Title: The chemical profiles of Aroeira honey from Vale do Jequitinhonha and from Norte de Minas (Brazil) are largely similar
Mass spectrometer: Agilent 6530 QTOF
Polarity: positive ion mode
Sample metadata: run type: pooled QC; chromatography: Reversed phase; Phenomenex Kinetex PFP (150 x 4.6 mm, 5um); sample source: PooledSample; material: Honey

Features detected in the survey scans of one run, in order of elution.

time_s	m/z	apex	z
193	394.173	1.2e3	-
193	149.061	1.1e3	-
193	155.951	1.1e3	-
193	236.149	3.6e3	-
193	186.113	1.8e3	-
193	305.121	1.6e3	-
193	196.953	1.6e3	-
193	144.981	1.5e3	-
194	152.071	4.8e3	-
194	162.075	1.9e3	-
194	112.047	1.2e3	-
194	441.296	1.2e3	-
194	287.075	2.1e3	-
194	309.127	1.2e3	-
194	113.000	1.2e3	-
194	303.155	1.1e3	-
195	126.949	1.9e3	-
195	185.042	1.8e3	-
195	243.942	1.1e3	-
195	140.987	2.6e3	-
195	212.925	1.7e3	-
195	233.064	1.4e3	-
195	233.136	1.4e3	-
195	359.094	1.3e3	-
196	246.133	1.9e3	-
196	207.029	1.1e3	-
196	309.124	1.5e3	-
196	192.977	1.2e3	-
197	142.993	1.6e3	-
197	176.968	1.2e3	-
197	333.112	1.1e3	-
197	128.985	1.4e3	-
197	102.128	1.1e3	-
198	290.123	2.1e3	-
198	122.970	1.4e3	-
198	126.062	1.2e3	-
198	180.975	2.3e3	-
198	382.148	1.6e3	-
198	182.966	1.1e3	-
199	280.105	1.2e3	-
